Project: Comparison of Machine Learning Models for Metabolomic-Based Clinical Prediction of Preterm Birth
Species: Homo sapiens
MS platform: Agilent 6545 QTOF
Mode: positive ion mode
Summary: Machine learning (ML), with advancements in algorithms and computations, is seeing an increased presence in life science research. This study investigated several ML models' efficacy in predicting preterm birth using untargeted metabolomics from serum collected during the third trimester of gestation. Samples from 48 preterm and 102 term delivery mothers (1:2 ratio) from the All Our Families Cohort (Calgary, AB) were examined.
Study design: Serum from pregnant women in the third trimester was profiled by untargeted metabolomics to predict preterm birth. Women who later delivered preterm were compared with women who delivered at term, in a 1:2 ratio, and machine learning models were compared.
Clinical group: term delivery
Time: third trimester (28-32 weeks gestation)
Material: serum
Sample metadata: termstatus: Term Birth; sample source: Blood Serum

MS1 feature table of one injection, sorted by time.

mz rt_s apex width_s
318.078 76 9.1e2 3
200.125 76 8.5e2 4
381.135 76 8.1e2 3
250.127 76 7.9e2 3
117.054 76 7.8e2 3
143.117 76 7.5e2 4
357.163 76 7.4e2 3
147.043 76 4.8e3 3
160.107 76 4.6e3 4
166.085 76 3.6e3 5
204.064 76 1.9e3 3
190.143 76 1.9e3 4
172.096 76 1.6e3 5
179.117 76 1.5e3 6
124.043 76 1.0e3 3
108.080 76 8.7e2 5
209.089 76 7.7e2 7
359.044 76 7.4e2 2
124.086 77 3.9e3 6
180.101 77 3.0e3 5
138.091 77 2.4e3 6
98.096 77 2.1e3 5
110.070 77 1.7e3 6
242.100 77 1.6e3 4
184.058 77 1.6e3 10
244.122 77 1.6e3 3
215.175 77 1.3e3 4
100.075 77 1.3e3 5
111.054 77 1.2e3 6
132.065 77 1.1e3 5
234.132 77 1.1e3 5
236.999 77 1.0e3 6
210.111 77 9.9e2 5
167.089 77 9.1e2 5
171.148 77 8.5e2 5
171.112 77 8.2e2 5
95.024 77 7.9e2 6
196.096 77 7.7e2 6
219.017 77 7.4e2 5
103.994 77 7.2e2 7
174.121 77 5.0e3 6
276.143 77 4.8e3 4
188.127 77 3.7e3 5
241.154 77 2.1e3 7
245.063 77 1.3e3 6
233.099 77 1.2e3 8
275.072 77 1.0e3 9
124.508 77 1.0e3 7
148.039 77 8.9e2 6
125.073 77 7.8e2 5
232.086 77 7.8e2 8
230.138 77 7.6e2 6
89.070 77 4.9e3 5
305.119 77 4.9e3 8
276.215 77 3.7e3 7
119.036 77 1.9e3 6
156.100 77 1.8e3 6
143.032 77 1.4e3 8
316.135 77 1.1e3 6
149.011 77 7.4e2 5
150.018 78 2.7e3 7
172.040 78 1.0e3 7
188.091 78 3.9e3 5
185.041 78 1.4e3 6
170.091 78 8.1e2 6
176.030 78 8.3e2 8
138.053 79 2.7e3 10
193.974 79 1.2e3 14
159.027 79 1.1e3 9
141.065 79 1.1e3 7
234.999 80 9.0e2 14
244.993 80 3.3e3 13
337.040 80 1.7e3 12
156.138 82 5.6e3 8
201.073 82 2.0e3 16
112.530 83 1.4e3 16
259.024 83 9.0e2 12
176.065 83 7.9e2 7
213.036 84 2.9e3 7
193.997 84 1.6e3 32
81.009 84 7.4e2 15
140.068 85 4.9e3 25
269.053 85 1.9e3 12
94.064 85 8.6e2 5
165.062 86 7.6e2 8
141.958 86 5.1e3 98
88.932 86 9.8e2 40
94.504 86 8.5e2 14
137.019 87 1.0e3 42
244.079 87 3.7e3 9
223.049 87 7.3e2 9
188.000 88 1.6e3 15
163.016 88 8.4e2 8
133.033 88 4.3e3 5
117.054 88 1.7e3 5
219.017 88 1.2e3 6
226.068 88 8.4e2 23
172.058 89 3.5e3 5
86.517 89 2.2e3 13
182.985 89 1.1e3 53
224.127 90 1.5e3 6
269.087 90 1.4e3 8
146.117 90 7.5e2 7
143.117 90 1.0e3 7
116.012 90 7.6e2 5
154.047 91 5.1e3 18
228.083 91 3.6e3 8
249.027 91 1.6e3 5
208.058 91 7.4e2 5
215.088 91 2.8e3 10
175.059 91 1.4e3 6
162.997 91 1.2e3 5
327.190 92 8.5e2 8
213.123 92 2.6e3 7
304.135 92 1.0e3 7
211.067 92 8.8e2 9
316.135 92 3.6e3 7
250.104 92 1.2e3 4
273.093 92 9.5e2 24
176.029 92 8.8e2 6
282.190 93 1.2e3 5
243.083 93 2.5e3 9
216.054 93 1.7e3 7
365.140 93 4.8e3 7
154.084 93 1.8e3 5
176.065 94 4.0e3 5
152.031 94 8.1e2 9
108.042 95 5.3e3 6
163.047 95 1.5e3 6
262.096 95 1.5e3 6
109.076 95 3.4e3 5
148.096 95 1.8e3 5
242.099 95 1.5e3 10
102.127 95 3.1e3 7
100.075 96 1.1e3 13
256.078 96 1.0e3 12
170.078 96 3.0e3 6
258.094 96 8.0e2 11
97.969 97 1.1e3 44
234.133 97 1.2e3 9
212.089 98 3.1e3 7
260.112 98 2.3e3 5
167.079 98 1.8e3 9
159.065 98 1.9e3 7
98.059 98 8.3e2 7
155.118 99 1.1e3 5
230.157 99 9.8e2 9
204.011 99 8.2e2 7
259.078 99 1.6e3 28
124.075 99 1.6e3 7
251.135 99 8.5e2 7
150.052 101 1.3e3 11
241.068 101 2.1e3 7
140.031 101 1.1e3 6
203.088 102 1.4e3 7
242.063 102 1.4e3 7
164.107 102 9.9e2 10
152.069 102 4.0e3 8
275.109 102 2.1e3 11
146.080 102 8.3e2 10
204.123 103 1.8e3 7
200.127 103 1.2e3 6
225.123 103 1.1e3 7
245.099 103 4.5e3 7
88.075 103 2.4e3 6
211.057 103 1.5e3 7
203.052 103 2.0e3 7
98.025 103 1.3e3 6
96.044 103 1.0e3 5
201.073 104 2.2e3 19
185.078 104 2.1e3 6
165.063 104 1.3e3 6
146.117 104 1.2e3 5
318.151 104 9.9e2 5
184.058 105 4.4e3 7
213.073 105 1.8e3 6
303.104 105 9.0e2 9
238.104 105 7.7e2 7
183.062 105 7.5e2 21
237.034 105 3.2e3 5
162.036 106 2.8e3 7
323.063 106 8.8e2 7
196.058 106 7.5e2 6
219.053 106 8.2e2 5
293.053 106 1.2e3 5
166.047 106 1.0e3 6
131.001 107 4.3e3 7
154.047 107 3.9e3 6
133.051 107 1.9e3 5
69.033 107 1.5e3 5
269.030 107 1.5e3 4
69.515 107 8.6e2 4
253.066 107 8.3e2 5
107.541 107 7.6e2 5
143.001 107 7.5e2 6
354.997 107 1.0e3 5
181.989 107 1.0e3 6
87.028 107 7.8e2 5
164.920 107 2.8e3 6
247.048 107 2.4e3 4
109.023 107 1.2e3 6
262.950 107 1.1e3 5
275.046 107 7.8e2 5
97.991 108 2.0e3 6
115.075 108 1.5e3 7
56.964 108 1.4e3 6
339.095 108 7.2e2 4
113.963 108 5.3e3 76
166.017 108 2.2e3 5
190.045 108 1.6e3 7
361.077 108 1.0e3 5
217.038 108 7.8e2 6
184.028 108 1.4e3 5
293.089 109 3.4e3 6
216.123 109 2.1e3 9
203.138 109 1.2e3 6
252.038 110 2.2e3 6
141.049 110 2.0e3 6
189.052 110 1.8e3 8
95.527 111 8.0e2 6
162.057 111 7.2e2 9
168.122 111 1.9e3 8
89.059 111 1.9e3 7
170.070 112 2.0e3 4
103.086 112 1.4e3 7
143.067 113 4.6e3 7
133.033 114 1.3e3 6
157.047 114 3.8e3 6
217.097 114 1.0e3 13
125.068 114 8.1e2 8
165.075 114 1.0e3 6
102.014 114 8.4e2 9
137.998 115 1.6e3 6
107.523 115 8.1e2 6
185.041 115 1.3e3 7
284.112 115 1.4e3 13
87.009 115 7.6e2 6
124.544 116 9.5e2 8
171.020 116 3.4e3 6
275.109 116 1.7e3 8
210.073 116 1.4e3 6
147.003 117 3.1e3 7
90.091 117 4.4e3 9
202.107 117 2.1e3 6
149.037 117 1.3e3 6
99.033 117 8.2e2 10
139.033 118 2.6e3 8
223.105 118 1.3e3 7
93.010 118 1.3e3 6
181.058 118 2.9e3 5
231.083 118 1.6e3 6
168.034 118 1.4e3 6
184.094 118 8.6e2 7
217.038 118 7.7e2 7
113.523 119 2.7e3 6
183.062 119 1.4e3 8
166.040 119 1.3e3 5
145.034 119 9.6e2 41
170.050 119 6.0e3 6
100.075 119 5.9e3 9
159.076 119 1.7e3 6
155.081 119 7.4e2 7
154.047 120 3.6e3 7
212.089 120 2.6e3 7
223.082 120 1.7e3 6
245.099 120 1.5e3 6
204.123 120 4.4e3 6
289.088 120 3.5e3 6
273.093 120 9.7e2 7
190.143 120 2.0e3 9
110.059 121 7.5e2 15
262.127 121 3.0e3 12
253.117 122 1.6e3 7
250.200 122 1.3e3 5
83.085 123 5.7e3 6
239.076 123 2.3e3 8
55.054 124 9.7e2 6
276.180 125 1.0e3 6
188.128 126 7.3e2 12
88.076 126 2.1e3 9
228.969 126 1.7e3 44
159.065 127 3.0e3 7
246.133 127 2.9e3 12
146.080 127 1.3e3 7
122.096 127 2.2e3 12
158.027 127 1.2e3 5
142.938 129 1.8e3 45
164.107 129 1.0e3 11
156.026 129 9.7e2 5
248.112 130 2.4e3 9
168.063 130 4.7e3 7
166.047 130 1.5e3 12
144.065 130 8.8e2 15
210.112 131 8.0e2 10
161.082 131 9.2e2 5
184.057 131 9.2e2 9
187.094 131 8.8e2 6
350.083 131 1.3e3 6
101.059 132 1.8e3 7
210.073 132 1.2e3 8
227.052 132 1.5e3 6
231.083 132 1.3e3 9
124.028 132 3.3e3 7
212.000 132 1.0e3 7
222.112 132 7.6e2 13
247.048 133 1.7e3 8
136.028 133 1.4e3 5
384.121 134 6.3e3 6
161.018 134 5.3e3 6
98.518 134 2.0e3 7
139.036 134 4.4e3 8
240.083 134 7.7e2 7
99.044 134 5.7e3 7
367.094 134 3.5e3 7
323.104 134 1.4e3 7
98.059 134 7.9e2 7
218.974 134 7.3e2 33
157.047 135 6.1e3 7
204.123 136 1.6e3 8
198.074 136 1.3e3 16
189.073 137 1.6e3 9
113.059 137 1.0e3 6
213.073 138 5.3e3 9
158.081 138 1.5e3 7
247.128 138 1.4e3 6
143.067 139 6.3e3 6
134.073 139 1.0e3 6
152.069 141 2.4e3 21
88.075 141 1.1e3 8
156.063 142 1.8e3 9
149.020 142 1.6e3 8
177.948 142 1.5e3 41
127.039 142 1.1e3 9
155.068 143 8.3e2 9
111.091 145 4.4e3 5
172.096 145 1.1e3 21
131.089 145 7.9e2 10
169.047 145 4.2e3 16
228.084 145 3.0e3 11
136.075 145 1.1e3 7
102.091 145 8.5e2 5
188.127 145 8.2e2 10
242.099 146 1.2e3 9
202.143 147 1.7e3 8
239.138 147 9.1e2 10
235.137 147 1.3e3 10
141.052 147 7.6e2 6
163.034 148 2.1e3 6
169.066 148 1.4e3 8
192.065 148 8.6e2 7
223.082 148 1.7e3 8
209.092 149 4.2e3 8
216.123 149 1.4e3 7
126.055 150 1.5e3 8
195.082 150 1.5e3 14
181.057 150 8.9e2 9
208.096 150 7.6e2 6
215.052 151 4.1e3 12
260.149 151 1.1e3 14
105.069 152 9.4e2 6
283.164 153 1.2e3 10
131.049 153 5.0e3 7
107.049 153 3.9e3 7
188.068 153 2.8e3 6
119.072 153 1.0e3 6
105.044 153 7.3e2 5
149.059 154 3.2e3 7
91.054 154 2.9e3 7
323.156 154 2.7e3 6
77.038 154 2.5e3 7
471.229 154 2.2e3 4
225.123 154 1.9e3 13
102.046 154 1.3e3 7
210.049 154 1.2e3 7
118.065 154 1.0e3 8
167.067 154 2.5e3 11
243.083 154 4.7e3 8
282.119 154 2.5e3 5
93.070 154 1.4e3 7
310.127 155 8.7e2 16
92.535 156 9.7e2 5
118.046 156 9.1e2 6
87.080 156 8.6e2 6
175.107 156 2.0e3 10
189.043 156 1.8e3 6
187.057 157 1.3e3 10
227.089 157 3.5e3 23
328.138 157 2.6e3 17
211.057 158 2.1e3 11
367.094 158 1.2e3 7
113.059 158 9.4e2 7
384.121 159 3.2e3 6
90.028 159 8.5e2 6
203.052 160 4.4e3 8
159.065 160 2.7e3 8
221.039 160 7.6e2 8
173.080 160 3.8e3 11
156.138 160 9.7e2 6
285.177 161 1.8e3 6
108.015 161 9.1e2 6
